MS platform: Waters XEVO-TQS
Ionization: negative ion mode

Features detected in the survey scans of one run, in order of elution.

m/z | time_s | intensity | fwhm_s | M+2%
121.122 | 338 | 1.8e6 | 21 | -
174.517 | 338 | 1.6e6 | 18 | -
224.965 | 338 | 1.4e6 | 18 | -
273.811 | 338 | 1.2e6 | 24 | -
294.745 | 338 | 1.2e6 | 24 | -
214.914 | 338 | 1.1e6 | 18 | -
211.009 | 338 | 1.1e6 | 18 | -
310.941 | 341 | 3.3e6 | 71 | -
157.039 | 341 | 2.9e6 | 24 | -
174.709 | 341 | 2.7e6 | 32 | -
178.742 | 341 | 2.5e6 | 69 | -
283.542 | 341 | 2.3e6 | 50 | -
283.606 | 341 | 2.0e6 | 66 | -
324.961 | 341 | 2.0e6 | 18 | -
179.062 | 341 | 1.8e6 | 26 | -
273.747 | 341 | 1.4e6 | 63 | -
294.681 | 341 | 1.4e6 | 13 | -
216.963 | 341 | 1.4e6 | 26 | -
156.783 | 341 | 1.3e6 | 24 | -
339.109 | 341 | 1.2e6 | 29 | -
237.001 | 341 | 1.2e6 | 42 | -
174.837 | 344 | 3.3e6 | 53 | -
198.077 | 344 | 2.6e6 | 32 | -
283.414 | 344 | 2.6e6 | 74 | -
198.141 | 344 | 2.5e6 | 34 | -
292.697 | 344 | 2.5e6 | 16 | -
256.975 | 344 | 2.4e6 | 47 | -
198.013 | 344 | 2.3e6 | 84 | -
198.269 | 344 | 1.6e6 | 29 | -
198.205 | 344 | 1.6e6 | 50 | -
249.164 | 344 | 1.5e6 | 29 | -
179.254 | 344 | 1.5e6 | 29 | -
78.738 | 344 | 1.3e6 | 69 | -
254.606 | 344 | 1.2e6 | 26 | -
255.694 | 344 | 1.1e6 | 18 | -
370.796 | 344 | 1.1e6 | 26 | -
172.404 | 346 | 3.8e6 | 129 | -
179.126 | 346 | 2.7e6 | 26 | -
273.171 | 346 | 2.2e6 | 87 | -
221.188 | 346 | 2.1e6 | 79 | -
241.994 | 346 | 1.7e6 | 24 | -
115.104 | 346 | 1.3e6 | 63 | -
220.804 | 346 | 1.3e6 | 26 | -
310.685 | 349 | 1.8e6 | 24 | -
208.768 | 349 | 1.4e6 | 24 | -
79.058 | 349 | 1.3e6 | 24 | -
208.896 | 349 | 1.1e6 | 21 | -
166.898 | 352 | 2.7e6 | 63 | -
156.719 | 352 | 2.5e6 | 42 | -
208.960 | 352 | 1.9e6 | 40 | -
78.674 | 352 | 1.6e6 | 34 | -
311.005 | 352 | 1.2e6 | 26 | -
79.186 | 352 | 1.1e6 | 11 | -
248.972 | 352 | 1.1e6 | 32 | -
174.773 | 354 | 2.8e6 | 55 | -
156.079 | 354 | 2.3e6 | 34 | -
193.019 | 354 | 1.3e6 | 21 | -
97.113 | 354 | 1.3e6 | 24 | -
178.614 | 354 | 1.3e6 | 18 | -
165.362 | 354 | 1.3e6 | 34 | -
167.218 | 354 | 1.2e6 | 47 | -
225.093 | 354 | 8.0e5 | 24 | -
105.948 | 357 | 3.9e6 | 21 | -
324.833 | 357 | 1.8e6 | 24 | -
186.041 | 357 | 1.2e6 | 29 | -
255.950 | 357 | 1.2e6 | 21 | -
257.359 | 357 | 1.2e6 | 21 | -
234.952 | 357 | 1.1e6 | 34 | -
256.206 | 357 | 9.6e5 | 29 | -
197.436 | 359 | 2.2e6 | 42 | -
166.962 | 359 | 1.9e6 | 92 | -
167.090 | 359 | 1.6e6 | 55 | -
255.630 | 359 | 1.3e6 | 24 | -
219.075 | 359 | 1.1e6 | 24 | -
325.473 | 359 | 8.4e5 | 13 | -
248.908 | 359 | 8.2e5 | 21 | -
220.932 | 362 | 1.5e6 | 24 | -
166.578 | 362 | 1.1e6 | 32 | -
61.131 | 362 | 8.2e5 | 24 | -
135.911 | 365 | 2.2e6 | 16 | -
136.040 | 365 | 1.8e6 | 82 | -
135.783 | 365 | 1.1e6 | 24 | -
136.168 | 365 | 1.1e6 | 21 | -
272.787 | 367 | 2.1e6 | 63 | -
96.729 | 367 | 1.6e6 | 55 | -
208.704 | 367 | 1.2e6 | 29 | -
292.569 | 370 | 2.7e6 | 42 | -
178.870 | 370 | 1.8e6 | 32 | -
325.217 | 370 | 1.3e6 | 18 | -
178.678 | 370 | 1.3e6 | 13 | -
217.027 | 370 | 1.2e6 | 24 | -
198.205 | 370 | 1.0e6 | 13 | -
232.903 | 373 | 4.1e6 | 26 | -
156.847 | 373 | 2.4e6 | 34 | -
166.834 | 373 | 2.1e6 | 45 | -
201.086 | 373 | 1.6e6 | 21 | -
178.742 | 373 | 1.2e6 | 18 | -
339.173 | 373 | 1.0e6 | 24 | -
174.581 | 375 | 2.5e6 | 145 | -
254.670 | 375 | 1.9e6 | 63 | -
118.625 | 375 | 1.4e6 | 47 | -
227.142 | 375 | 1.1e6 | 26 | -
157.103 | 378 | 3.0e6 | 21 | -
156.783 | 378 | 2.6e6 | 34 | -
157.167 | 378 | 2.4e6 | 45 | -
167.154 | 378 | 2.1e6 | 37 | -
236.617 | 378 | 1.7e6 | 24 | -
62.091 | 378 | 1.6e6 | 16 | -
266.897 | 378 | 1.5e6 | 24 | -
167.026 | 378 | 1.2e6 | 24 | -
225.157 | 378 | 1.2e6 | 24 | -
132.902 | 381 | 3.1e6 | 24 | -
226.950 | 381 | 1.7e6 | 16 | -
311.198 | 381 | 1.6e6 | 42 | -
132.774 | 381 | 1.3e6 | 26 | -
196.156 | 383 | 2.1e6 | 21 | -
61.899 | 383 | 1.8e6 | 24 | -
286.679 | 383 | 1.4e6 | 26 | -
237.065 | 383 | 1.3e6 | 53 | -
120.930 | 386 | 3.2e6 | 16 | -
120.802 | 386 | 2.9e6 | 32 | -
199.101 | 386 | 2.3e6 | 29 | -
77.137 | 386 | 2.1e6 | 13 | -
120.994 | 386 | 2.0e6 | 13 | -
195.580 | 386 | 1.7e6 | 42 | -
216.899 | 386 | 1.4e6 | 37 | -
214.914 | 386 | 1.3e6 | 37 | -
119.329 | 386 | 1.2e6 | 21 | -
163.185 | 388 | 2.4e6 | 18 | -
78.674 | 388 | 2.2e6 | 42 | -
267.025 | 388 | 1.5e6 | 24 | -
76.753 | 388 | 1.4e6 | 26 | -
195.708 | 388 | 1.3e6 | 18 | -
131.878 | 388 | 1.2e6 | 18 | -
105.756 | 391 | 2.5e6 | 37 | -
187.129 | 391 | 2.4e6 | 21 | -
96.921 | 391 | 1.9e6 | 18 | -
236.873 | 391 | 1.7e6 | 40 | -
220.932 | 391 | 1.3e6 | 24 | -
233.224 | 394 | 3.6e6 | 61 | -
146.987 | 394 | 3.1e6 | 11 | -
178.678 | 394 | 2.0e6 | 26 | -
225.221 | 394 | 2.0e6 | 32 | -
195.644 | 394 | 2.0e6 | 45 | -
90.134 | 394 | 1.8e6 | 21 | -
78.930 | 394 | 1.4e6 | 32 | -
77.201 | 394 | 1.3e6 | 24 | -
194.299 | 394 | 1.2e6 | 16 | -
90.198 | 396 | 3.1e6 | 16 | -
217.155 | 396 | 2.8e6 | 116 | -
147.051 | 396 | 2.0e6 | 26 | -
216.771 | 396 | 1.5e6 | 50 | -
217.219 | 396 | 1.4e6 | 16 | -
273.939 | 396 | 1.4e6 | 18 | -
311.070 | 396 | 1.3e6 | 24 | -
225.093 | 396 | 1.2e6 | 18 | -
199.229 | 396 | 1.1e6 | 26 | -
194.363 | 399 | 3.6e6 | 16 | -
292.697 | 399 | 2.4e6 | 87 | -
272.467 | 399 | 2.2e6 | 34 | -
78.994 | 399 | 2.0e6 | 66 | -
272.595 | 399 | 1.9e6 | 58 | -
240.906 | 399 | 1.7e6 | 18 | -
195.388 | 399 | 1.6e6 | 45 | -
283.606 | 399 | 1.3e6 | 18 | -
214.978 | 399 | 1.3e6 | 24 | -
106.909 | 402 | 2.3e6 | 21 | -
173.813 | 402 | 2.2e6 | 26 | -
234.120 | 402 | 2.0e6 | 24 | -
310.813 | 402 | 1.9e6 | 79 | -
257.039 | 402 | 1.7e6 | 29 | -
79.186 | 402 | 1.5e6 | 32 | -
256.655 | 402 | 1.4e6 | 40 | -
135.719 | 402 | 1.3e6 | 16 | -
179.062 | 404 | 2.1e6 | 37 | -
79.122 | 404 | 1.7e6 | 58 | -
255.566 | 404 | 1.6e6 | 24 | -
215.170 | 404 | 1.5e6 | 18 | -
175.797 | 404 | 1.1e6 | 32 | -
106.077 | 407 | 4.2e6 | 18 | -
105.692 | 407 | 3.5e6 | 45 | -
156.975 | 407 | 3.3e6 | 74 | -
77.073 | 407 | 2.6e6 | 24 | -
174.005 | 407 | 2.5e6 | 224 | -
105.628 | 407 | 2.4e6 | 26 | -
106.717 | 407 | 2.3e6 | 16 | -
144.875 | 407 | 2.3e6 | 26 | -
160.880 | 407 | 1.5e6 | 34 | -
292.441 | 407 | 1.4e6 | 29 | -
241.034 | 407 | 1.3e6 | 21 | -
106.781 | 407 | 1.3e6 | 18 | -
221.060 | 407 | 1.0e6 | 13 | -
283.350 | 410 | 2.8e6 | 58 | -
217.283 | 410 | 2.1e6 | 66 | -
283.414 | 410 | 1.9e6 | 37 | -
256.911 | 410 | 1.5e6 | 21 | -
178.742 | 410 | 1.4e6 | 18 | -
145.003 | 412 | 2.8e6 | 26 | -
144.811 | 412 | 2.7e6 | 34 | -
135.911 | 412 | 2.6e6 | 37 | -
145.067 | 412 | 2.4e6 | 18 | -
195.900 | 412 | 2.1e6 | 63 | -
154.414 | 412 | 2.1e6 | 61 | -
173.557 | 412 | 2.0e6 | 18 | -
233.352 | 412 | 1.9e6 | 47 | -
224.965 | 412 | 1.9e6 | 53 | -
107.165 | 412 | 1.5e6 | 16 | -
158.896 | 415 | 3.0e6 | 16 | -
234.824 | 415 | 2.1e6 | 18 | -
173.749 | 415 | 2.1e6 | 32 | -
178.806 | 415 | 2.0e6 | 42 | -
133.030 | 415 | 1.8e6 | 32 | -
173.685 | 415 | 1.8e6 | 61 | -
255.502 | 415 | 1.7e6 | 47 | -
175.989 | 415 | 1.6e6 | 26 | -
325.089 | 415 | 1.6e6 | 16 | -
64.909 | 415 | 1.3e6 | 32 | -
198.909 | 415 | 1.1e6 | 26 | -
96.025 | 415 | 1.1e6 | 18 | -
147.948 | 417 | 2.9e6 | 16 | -
196.092 | 417 | 2.1e6 | 55 | -
61.771 | 417 | 2.1e6 | 26 | -
174.261 | 417 | 2.0e6 | 26 | -
176.181 | 417 | 1.9e6 | 32 | -
61.899 | 417 | 1.7e6 | 18 | -
215.106 | 417 | 1.5e6 | 40 | -
167.154 | 417 | 1.2e6 | 13 | -
174.069 | 420 | 2.8e6 | 34 | -
136.168 | 420 | 2.2e6 | 24 | -
158.832 | 420 | 2.0e6 | 21 | -
178.934 | 420 | 1.8e6 | 26 | -
134.887 | 420 | 1.7e6 | 26 | -
196.156 | 420 | 1.6e6 | 24 | -
234.696 | 420 | 1.6e6 | 50 | -
193.211 | 420 | 1.4e6 | 18 | -
159.152 | 423 | 4.3e6 | 24 | -
234.952 | 423 | 3.1e6 | 16 | -
195.708 | 423 | 1.9e6 | 24 | -
236.809 | 423 | 1.9e6 | 34 | -
173.877 | 423 | 1.8e6 | 42 | -
282.710 | 423 | 1.8e6 | 26 | -
161.072 | 423 | 1.7e6 | 40 | -
159.856 | 423 | 1.6e6 | 40 | -
217.219 | 423 | 1.5e6 | 26 | -
156.911 | 425 | 3.2e6 | 71 | -
90.006 | 425 | 2.8e6 | 34 | -
121.122 | 425 | 2.2e6 | 47 | -
173.428 | 425 | 2.0e6 | 47 | -
272.403 | 425 | 1.9e6 | 53 | -
134.055 | 425 | 1.8e6 | 34 | -
195.772 | 425 | 1.8e6 | 69 | -
172.020 | 425 | 1.7e6 | 26 | -
193.019 | 425 | 1.6e6 | 18 | -
272.723 | 425 | 1.6e6 | 34 | -
156.655 | 425 | 1.4e6 | 26 | -
253.133 | 425 | 1.3e6 | 24 | -
78.738 | 425 | 1.2e6 | 42 | -
174.901 | 428 | 3.6e6 | 50 | -
257.167 | 428 | 3.6e6 | 13 | -
175.093 | 428 | 3.3e6 | 58 | -
131.238 | 428 | 2.8e6 | 40 | -
131.174 | 428 | 2.4e6 | 16 | -
131.110 | 428 | 2.1e6 | 82 | -
187.257 | 428 | 2.1e6 | 21 | -
234.760 | 428 | 2.0e6 | 34 | -
135.143 | 428 | 1.9e6 | 16 | -
216.707 | 428 | 1.6e6 | 61 | -
213.954 | 428 | 1.4e6 | 18 | -
131.302 | 428 | 1.4e6 | 16 | -
161.264 | 428 | 1.4e6 | 13 | -
135.655 | 428 | 1.4e6 | 16 | -
198.013 | 428 | 1.3e6 | 37 | -
293.145 | 428 | 1.3e6 | 79 | -
258.831 | 428 | 1.1e6 | 24 | -
259.983 | 428 | 1.0e6 | 18 | -
217.027 | 431 | 3.0e6 | 34 | -
159.216 | 431 | 2.5e6 | 40 | -
257.103 | 431 | 2.2e6 | 53 | -
117.985 | 431 | 1.9e6 | 21 | -
137.128 | 431 | 1.9e6 | 34 | -
198.973 | 431 | 1.8e6 | 18 | -
216.642 | 431 | 1.7e6 | 90 | -
214.018 | 431 | 1.4e6 | 29 | -
177.078 | 431 | 1.4e6 | 18 | -
96.985 | 431 | 1.3e6 | 40 | -
256.783 | 431 | 1.3e6 | 21 | -
116.384 | 431 | 1.1e6 | 24 | -
232.583 | 433 | 2.9e6 | 29 | -
122.211 | 433 | 2.7e6 | 82 | -
132.774 | 433 | 2.2e6 | 29 | -
235.016 | 433 | 2.0e6 | 21 | -
256.911 | 433 | 1.9e6 | 11 | -
120.994 | 433 | 1.8e6 | 26 | -
242.058 | 433 | 1.7e6 | 32 | -
295.065 | 433 | 1.5e6 | 18 | -
144.619 | 433 | 9.6e5 | 21 | -
157.103 | 436 | 2.7e6 | 58 | -
64.909 | 436 | 2.7e6 | 40 | -
273.107 | 436 | 1.9e6 | 34 | -
167.218 | 436 | 1.7e6 | 26 | -
258.895 | 436 | 1.7e6 | 21 | -
105.692 | 436 | 1.6e6 | 16 | -
283.542 | 436 | 1.4e6 | 24 | -
198.717 | 436 | 1.1e6 | 21 | -
106.077 | 438 | 5.2e6 | 11 | -
106.269 | 438 | 4.9e6 | 16 | -
106.205 | 438 | 4.6e6 | 8 | -
105.884 | 438 | 3.0e6 | 74 | -
130.982 | 438 | 2.7e6 | 24 | -
164.914 | 438 | 2.2e6 | 26 | -
167.090 | 438 | 2.0e6 | 32 | -
176.053 | 438 | 2.0e6 | 53 | -
202.942 | 438 | 1.7e6 | 24 | -
131.942 | 438 | 1.7e6 | 29 | -
188.986 | 438 | 1.5e6 | 24 | -
283.478 | 438 | 1.3e6 | 53 | -
272.787 | 438 | 1.3e6 | 40 | -
106.013 | 441 | 4.4e6 | 13 | -
105.820 | 441 | 2.8e6 | 32 | -
148.076 | 441 | 2.1e6 | 74 | -
146.987 | 441 | 1.9e6 | 32 | -
146.923 | 441 | 1.8e6 | 29 | -
259.023 | 441 | 1.7e6 | 32 | -
217.859 | 441 | 1.5e6 | 24 | -
65.677 | 441 | 1.4e6 | 18 | -
147.244 | 441 | 1.2e6 | 32 | -
155.310 | 444 | 4.0e6 | 45 | -
167.154 | 444 | 2.3e6 | 55 | -
170.163 | 444 | 2.2e6 | 24 | -
147.884 | 444 | 2.1e6 | 16 | -
108.894 | 444 | 1.9e6 | 24 | -
148.972 | 444 | 1.8e6 | 18 | -
199.101 | 444 | 1.3e6 | 29 | -
149.804 | 444 | 1.0e6 | 18 | -
122.275 | 446 | 3.3e6 | 32 | -
194.363 | 446 | 3.0e6 | 37 | -
121.826 | 446 | 2.4e6 | 34 | -
203.070 | 446 | 2.3e6 | 50 | -
117.793 | 446 | 1.9e6 | 32 | -
122.146 | 446 | 1.9e6 | 37 | -
107.101 | 446 | 1.9e6 | 32 | -
211.137 | 446 | 1.8e6 | 16 | -
219.075 | 446 | 1.7e6 | 34 | -
162.289 | 446 | 1.7e6 | 45 | -
136.168 | 446 | 1.7e6 | 53 | -
147.756 | 446 | 1.6e6 | 16 | -
97.049 | 446 | 1.4e6 | 18 | -
117.921 | 446 | 1.3e6 | 21 | -
109.086 | 446 | 1.2e6 | 18 | -
174.837 | 449 | 3.8e6 | 50 | -
174.645 | 449 | 3.7e6 | 63 | -
108.958 | 449 | 2.4e6 | 47 | -
166.898 | 449 | 2.3e6 | 58 | -
106.909 | 449 | 2.2e6 | 50 | -
166.834 | 449 | 2.2e6 | 24 | -
66.061 | 449 | 1.9e6 | 37 | -
199.037 | 449 | 1.6e6 | 21 | -
106.845 | 449 | 1.5e6 | 24 | -
195.388 | 449 | 1.4e6 | 26 | -
186.169 | 449 | 1.1e6 | 21 | -
65.037 | 452 | 3.1e6 | 26 | -
216.963 | 452 | 2.7e6 | 103 | -
272.979 | 452 | 2.5e6 | 34 | -
218.051 | 452 | 2.1e6 | 53 | -
192.955 | 452 | 1.8e6 | 13 | -
65.229 | 452 | 1.8e6 | 29 | -
148.012 | 452 | 1.8e6 | 40 | -
148.908 | 452 | 1.8e6 | 47 | -
65.741 | 452 | 1.7e6 | 26 | -
148.140 | 452 | 1.4e6 | 26 | -
137.000 | 452 | 1.3e6 | 26 | -
164.786 | 454 | 3.4e6 | 24 | -
165.106 | 454 | 3.1e6 | 58 | -
164.017 | 454 | 2.3e6 | 55 | -
164.145 | 454 | 2.2e6 | 71 | -
161.713 | 454 | 2.2e6 | 26 | -
163.697 | 454 | 2.0e6 | 24 | -
132.966 | 454 | 1.9e6 | 76 | -
163.953 | 454 | 1.9e6 | 61 | -
156.783 | 454 | 1.8e6 | 47 | -
149.868 | 454 | 1.8e6 | 21 | -
234.824 | 454 | 1.7e6 | 29 | -
157.295 | 454 | 1.7e6 | 21 | -
201.150 | 454 | 1.6e6 | 32 | -
161.008 | 454 | 1.5e6 | 24 | -
146.091 | 454 | 1.5e6 | 29 | -
136.104 | 454 | 1.4e6 | 50 | -
155.887 | 454 | 1.3e6 | 18 | -
187.001 | 457 | 3.8e6 | 24 | -
234.888 | 457 | 1.8e6 | 61 | -
167.026 | 457 | 1.7e6 | 61 | -
160.816 | 457 | 1.6e6 | 45 | -
162.929 | 457 | 1.6e6 | 24 | -
178.742 | 457 | 1.6e6 | 21 | -
195.836 | 457 | 1.6e6 | 16 | -
162.097 | 457 | 1.4e6 | 13 | -
191.098 | 457 | 1.3e6 | 21 | -
118.753 | 460 | 3.0e6 | 71 | -
133.030 | 460 | 2.5e6 | 40 | -
65.165 | 460 | 2.2e6 | 32 | -
